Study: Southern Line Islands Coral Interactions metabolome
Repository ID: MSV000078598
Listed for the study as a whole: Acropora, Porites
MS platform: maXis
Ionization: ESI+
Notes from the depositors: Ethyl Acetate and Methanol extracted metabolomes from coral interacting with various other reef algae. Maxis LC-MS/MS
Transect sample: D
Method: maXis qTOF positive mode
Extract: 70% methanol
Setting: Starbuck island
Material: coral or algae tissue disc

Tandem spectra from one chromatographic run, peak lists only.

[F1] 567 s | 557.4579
141.0543(54.9)|170.0874(46.1)|190.0551(52.0)|226.9509(56.9)|261.1381(50.0)|264.1702(56.9)|284.2848(100.0)|289.1379(53.0)|333.1674(49.0)|333.1965(83.4)|343.7935(46.1)|363.2056(53.0)|399.2586(45.1)|427.3601(46.1)|430.3524(63.7)|472.3547(46.1)|491.3294(69.6)|541.4346(46.1)|554.3760(65.7)|555.3870(53.9)|555.4274(47.1)|555.4861(58.9).

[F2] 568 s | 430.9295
105.0717(23.4)|126.0275(26.4)|126.1303(23.4)|158.9625(33.5)|162.0877(18.9)|169.0817(18.9)|193.1042(20.3)|197.0571(19.4)|222.1881(18.5)|226.9533(100.0)|239.1801(20.3)|252.8680(19.8)|295.1455(18.9)|315.6642(21.1)|359.1998(32.6)|363.1980(20.3)|372.2624(18.9)|373.2961(20.7)|415.2801(20.7)|429.2534(37.9)|429.3087(53.3)|429.3692(36.6).

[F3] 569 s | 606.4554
109.1022(30.5)|123.0402(48.7)|135.0007(32.6)|158.9708(31.0)|191.1871(27.8)|205.0802(27.8)|225.1826(28.9)|248.1397(27.3)|265.1317(27.3)|278.1902(27.8)|304.1572(42.3)|305.1597(36.9)|322.1657(100.0)|351.2099(27.8)|434.2872(65.8)|476.2947(38.0)|494.3030(56.7)|546.4848(33.2)|603.4562(32.6)|604.3856(28.9)|604.4470(47.6)|604.5219(33.7).

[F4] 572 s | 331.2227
109.1022(85.2)|119.0854(90.8)|123.1153(46.3)|125.0931(63.0)|143.0850(53.7)|150.0969(63.0)|167.0074(55.6)|179.0379(77.8)|184.1147(42.6)|195.1007(70.4)|199.1217(59.3)|237.1468(68.5)|273.1477(48.2)|275.1632(81.5)|285.0473(100.0)|295.0772(63.0)|329.1833(77.8).

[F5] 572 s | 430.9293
153.0914(48.3)|158.9640(79.1)|226.9520(100.0)|247.0937(30.8)|261.0706(26.7)|265.2874(26.7)|266.1699(27.3)|277.1507(27.3)|279.1601(28.5)|280.7024(28.5)|291.2265(27.9)|296.8543(26.2)|307.1996(29.7)|328.1477(30.2)|331.0963(28.5)|362.2125(32.6)|405.3785(28.5)|428.3658(39.0)|428.7272(37.2)|429.2881(57.0)|429.3199(29.7)|429.3718(41.3).

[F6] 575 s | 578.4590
119.0505(63.9)|121.1072(75.0)|137.0597(65.3)|139.1108(62.5)|167.0663(77.8)|222.9272(58.3)|226.9480(58.3)|237.1067(59.7)|263.1204(65.3)|282.3228(63.9)|308.9040(62.5)|318.2008(62.5)|332.3030(76.4)|335.1754(59.7)|347.1781(62.5)|363.2090(61.1)|385.2141(63.9)|404.9854(65.3)|418.1848(62.5)|525.3325(80.6)|559.3751(66.7)|576.4371(100.0).

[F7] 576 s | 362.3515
111.0527(31.5)|111.0673(41.3)|137.0925(44.6)|139.1110(46.7)|158.9619(100.0)|162.0878(38.0)|165.0967(44.6)|176.0228(54.3)|195.1064(34.8)|221.0801(35.9)|226.9514(48.9)|229.0672(37.0)|244.1679(45.7)|260.1390(34.8)|275.1151(42.4)|275.1613(45.7)|277.1425(41.3)|303.1591(39.1)|303.1887(55.4)|305.2007(35.9)|319.1607(37.0)|331.2124(48.9).

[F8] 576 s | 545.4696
95.0837(20.9)|125.0575(22.2)|193.0794(24.0)|207.1320(21.8)|208.9492(20.9)|209.1132(20.4)|218.9250(21.3)|249.1850(20.4)|269.9566(22.2)|305.1346(24.4)|306.2098(20.4)|342.2086(24.4)|389.2488(21.8)|430.3692(21.8)|445.3933(20.4)|447.3887(22.2)|457.4517(24.4)|463.3147(22.2)|483.4743(26.7)|487.4211(38.2)|528.4467(36.0)|543.4400(100.0).

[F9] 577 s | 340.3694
91.0593(55.8)|105.0677(53.9)|111.0464(100.0)|111.0799(75.0)|123.0889(75.0)|130.1246(50.0)|135.0009(65.4)|135.0818(53.9)|137.0874(76.9)|139.1110(82.7)|146.1174(90.4)|150.1385(63.4)|151.1498(44.2)|159.0638(88.5)|165.0533(82.7)|177.1601(82.7)|185.1208(69.3)|193.1209(76.9)|293.0943(82.7)|317.7826(80.8)|338.0938(67.3)|338.3405(59.6).

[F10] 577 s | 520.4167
109.1014(6.9)|124.0845(7.2)|149.0966(7.3)|163.0775(7.5)|163.1157(6.7)|177.1601(6.7)|191.1060(27.4)|208.1301(15.8)|209.1156(9.2)|232.1313(6.7)|238.7526(7.3)|250.1432(100.0)|251.1484(28.0)|278.1366(28.5)|279.1486(10.6)|296.1489(24.3)|347.1527(8.2)|408.2839(8.6)|517.3578(11.7)|517.4173(13.3)|518.3252(13.5)|518.4419(6.7).

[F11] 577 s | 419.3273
90.9739(49.4)|103.0112(50.6)|135.0541(60.5)|137.1298(60.5)|149.0235(88.9)|165.0840(50.6)|217.0913(55.5)|233.1123(53.1)|235.1326(65.4)|237.0795(53.1)|249.1536(63.0)|251.1305(67.9)|263.1608(55.5)|289.2160(59.3)|305.1694(90.1)|309.2019(54.3)|333.2258(50.6)|375.2717(53.1)|389.3038(50.6)|417.2559(81.5)|417.2815(87.7)|417.3579(100.0).

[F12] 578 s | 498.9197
158.9638(16.3)|199.1077(9.6)|226.9507(100.0)|227.9635(9.0)|290.1136(8.8)|294.9357(12.7)|318.8799(9.8)|362.9934(8.3)|397.3046(16.5)|415.4223(10.4)|439.1630(9.0)|440.3274(8.8)|458.3755(8.5)|462.2914(10.0)|462.7665(10.0)|463.3576(10.2)|496.3313(10.4)|496.5771(9.2)|497.2894(10.4)|497.3219(9.6)|497.3737(22.5)|497.4130(8.7).

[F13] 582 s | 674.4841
198.2492(25.5)|211.0807(24.0)|226.9522(25.5)|236.0937(26.0)|251.0880(24.0)|289.1346(33.6)|293.1732(37.0)|294.1333(32.2)|323.1447(24.0)|328.1658(33.2)|350.1889(31.2)|421.2544(48.1)|438.2915(24.5)|488.4118(33.6)|556.4791(24.5)|605.3997(100.0)|606.3966(35.1)|670.9560(26.0)|671.4867(41.4)|671.4988(34.6)|671.5167(43.3)|672.5480(33.2).

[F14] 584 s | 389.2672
98.9791(30.9)|101.0191(30.2)|123.0823(25.7)|137.0949(27.2)|149.0226(38.2)|155.0680(26.5)|184.8909(32.4)|236.1335(29.4)|237.1041(27.2)|249.1191(31.6)|256.1577(36.0)|269.1071(36.8)|275.1119(29.4)|278.1640(25.0)|301.1495(30.2)|313.0249(26.5)|331.2704(28.0)|341.2227(31.6)|350.8076(28.0)|351.2365(25.7)|363.1793(25.7)|387.2413(100.0).

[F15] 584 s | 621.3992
147.1127(31.4)|149.1353(33.6)|158.0963(42.3)|161.0177(31.4)|165.0916(32.1)|191.1789(36.5)|216.9169(83.2)|218.9286(31.4)|221.1214(43.1)|225.0692(33.6)|226.9508(54.7)|233.1122(32.1)|263.0876(32.1)|279.1639(34.3)|309.1003(33.6)|348.9869(31.4)|401.2057(38.7)|545.3830(39.4)|619.3637(39.4)|619.4196(64.3)|619.4617(54.7)|621.3967(100.0).

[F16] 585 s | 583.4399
107.0497(6.1)|159.9662(6.1)|161.0595(12.2)|163.0689(6.5)|179.0703(17.9)|180.0699(8.4)|189.0518(13.7)|197.0824(15.4)|207.0661(36.7)|225.0757(100.0)|226.0781(19.7)|226.9526(12.1)|244.0901(6.2)|249.0813(6.1)|281.1398(14.6)|282.1348(8.6)|299.1667(5.9)|320.8767(6.0)|430.2989(5.6)|564.3890(5.6)|581.2802(5.9)|581.4197(6.7).

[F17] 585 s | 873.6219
186.1051(40.4)|228.9556(48.5)|335.2305(44.4)|355.1750(58.6)|396.4242(40.4)|400.9467(46.5)|417.2619(50.5)|440.0976(45.5)|452.5318(53.5)|455.3040(67.7)|457.2298(45.5)|466.5371(43.4)|487.4226(41.4)|498.9143(47.5)|525.3605(43.4)|549.3317(50.5)|605.3988(100.0)|668.4941(47.5)|735.8234(43.4)|754.9777(42.4)|834.3087(42.4)|871.5608(67.7).

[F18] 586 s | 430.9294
90.9751(93.4)|93.9499(57.9)|137.1299(54.0)|154.9665(60.5)|157.1071(51.3)|158.9610(100.0)|182.1112(68.4)|191.0660(56.6)|193.0824(63.2)|197.1133(52.6)|226.9505(100.0)|299.2807(51.3)|306.1405(52.6)|330.1920(56.6)|345.2902(63.2)|361.2364(69.7)|375.2374(60.5)|402.7147(51.3)|403.2181(64.5)|429.2136(51.3)|429.2640(55.3)|429.3439(55.3).

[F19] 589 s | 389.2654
123.0800(53.2)|150.0238(53.2)|182.0788(44.7)|184.0824(50.0)|185.8771(43.6)|186.9396(48.9)|189.0901(42.5)|205.0832(39.3)|205.1517(52.1)|219.0575(59.6)|223.1266(59.6)|237.1070(60.6)|257.1142(46.8)|270.1658(48.9)|277.1424(40.4)|321.9293(57.5)|331.1869(51.1)|331.2214(85.1)|335.2196(51.1)|387.1884(100.0)|387.2317(91.5)|387.2956(56.4).

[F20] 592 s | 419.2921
102.0701(30.7)|121.0628(33.6)|122.0554(47.2)|123.0413(32.2)|149.0235(100.0)|150.0239(35.7)|150.0605(30.0)|155.0680(33.6)|165.0936(40.7)|178.0912(30.7)|199.1049(38.6)|205.1176(36.4)|218.1101(31.4)|221.9747(38.6)|239.0911(31.4)|251.1557(32.9)|264.2157(34.3)|332.2528(30.7)|349.2586(31.4)|417.2523(56.4)|417.2919(85.7)|417.3758(32.2).

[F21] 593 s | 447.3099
107.9640(32.2)|109.1169(33.6)|174.9524(34.3)|175.9647(31.5)|178.9901(33.6)|180.9071(42.7)|219.1400(38.5)|235.0917(46.2)|237.1163(35.7)|243.9565(33.6)|261.1447(34.3)|289.1381(33.6)|309.0164(44.1)|361.2398(41.3)|389.1949(32.2)|405.2505(34.3)|427.4262(32.2)|429.2551(35.0)|439.4842(32.2)|445.2719(100.0)|445.3275(57.3)|445.3651(62.3).

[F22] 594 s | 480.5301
109.1010(40.6)|149.0839(52.5)|169.0839(43.6)|193.0899(45.5)|230.2518(100.0)|238.1066(41.6)|254.2829(77.2)|255.2785(40.6)|256.2601(74.3)|285.0231(44.6)|305.2067(47.5)|363.1753(48.5)|368.3970(40.6)|375.2899(40.6)|389.3026(43.6)|418.3022(54.5)|425.1894(43.6)|464.5233(79.2)|468.5202(46.5)|477.2934(40.6)|478.3218(63.4)|478.5305(75.2).

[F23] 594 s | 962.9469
226.9518(11.1)|268.2124(6.1)|351.1608(6.3)|397.0654(6.0)|404.8848(6.4)|430.6818(5.5)|445.2807(6.0)|455.2943(5.7)|466.5314(100.0)|467.4567(5.7)|467.5347(47.2)|468.5318(6.6)|473.8298(6.2)|480.5073(12.8)|482.5240(12.3)|501.2720(6.2)|529.2394(5.8)|683.4678(6.4)|700.4897(8.0)|782.7674(6.2)|959.6211(6.4)|960.6301(5.6).

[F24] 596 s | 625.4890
125.1352(16.5)|157.0842(15.9)|179.0709(22.3)|181.0488(36.2)|181.0880(27.8)|182.0510(27.0)|191.0682(25.2)|205.0829(16.8)|207.0666(51.0)|208.0723(20.9)|209.0794(57.1)|215.1743(15.9)|216.9214(19.4)|226.9537(48.7)|235.0614(17.1)|253.0700(100.0)|282.3144(16.2)|349.2188(15.1)|352.8976(18.8)|377.1395(16.8)|459.4218(15.4)|622.4359(37.1).

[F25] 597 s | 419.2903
101.8608(47.0)|125.0862(41.2)|149.0206(61.7)|153.0494(49.0)|194.1093(42.2)|216.9120(43.1)|231.0320(43.1)|241.1910(47.0)|249.1846(39.2)|265.1024(58.8)|272.1680(40.2)|277.1439(47.0)|307.1922(45.1)|321.1223(56.8)|331.2336(48.0)|331.3024(42.2)|333.1707(51.0)|335.1827(44.1)|349.1947(44.1)|417.2576(100.0)|417.2991(54.9)|417.3386(41.2).

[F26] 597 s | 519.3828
123.0427(32.2)|123.0796(22.4)|149.0093(28.8)|149.0871(24.4)|277.2259(24.4)|306.2836(23.4)|307.2064(25.9)|341.2049(23.9)|393.1784(23.4)|405.3034(24.9)|407.1366(25.4)|407.2435(57.6)|455.3925(23.4)|459.4190(31.2)|476.3874(23.9)|499.2979(33.2)|499.3290(23.9)|502.3267(23.9)|517.3436(100.0)|517.3964(71.7)|517.4301(49.2)|517.4476(68.8).

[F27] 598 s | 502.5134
147.0720(71.2)|165.0945(72.7)|184.8938(81.8)|191.1460(75.8)|199.1081(75.8)|215.1313(74.3)|230.8634(71.2)|251.1593(72.7)|252.8731(86.4)|301.2123(68.2)|321.6980(81.8)|350.8045(77.3)|375.3226(66.7)|433.2611(83.4)|433.3315(78.8)|434.3513(90.9)|443.3531(72.7)|459.3827(69.7)|484.2870(78.8)|499.3839(77.3)|499.4467(100.0)|500.2990(74.3).

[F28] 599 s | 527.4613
111.0927(30.8)|123.0405(27.0)|137.0578(37.7)|151.1427(26.4)|184.8974(30.2)|216.9186(26.4)|220.1462(27.0)|235.1378(26.4)|256.2090(32.7)|263.1237(36.5)|277.0137(28.9)|293.1083(26.4)|331.2708(32.1)|403.2822(27.7)|457.2987(27.7)|511.3565(35.2)|524.3514(59.7)|524.6052(79.2)|525.2922(28.9)|525.3476(100.0)|525.4259(59.7)|525.8399(50.9).

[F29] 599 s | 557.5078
135.0062(42.5)|137.1393(54.9)|151.1500(73.5)|152.1230(46.9)|165.0948(46.9)|193.0797(42.5)|198.1122(42.5)|216.9249(41.6)|217.0446(41.6)|233.1248(48.7)|247.1317(46.9)|329.1984(50.5)|363.1783(41.6)|373.8662(42.5)|474.7563(43.4)|498.2879(69.0)|513.4230(46.0)|525.3545(71.7)|554.3831(51.3)|554.8639(43.4)|555.3797(100.0)|555.4700(89.4).

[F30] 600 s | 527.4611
149.1375(60.9)|155.0899(52.9)|158.9643(100.0)|288.1568(56.3)|305.2131(59.7)|311.1431(59.7)|375.3171(89.6)|377.2746(57.4)|381.2242(56.3)|431.3143(55.2)|433.1266(59.7)|459.4046(74.7)|463.3633(65.5)|471.3898(54.0)|472.1766(55.2)|473.4056(63.2)|495.3588(58.6)|524.0055(54.0)|524.5920(57.4)|525.3707(88.5)|525.4252(67.8)|525.8458(79.3).
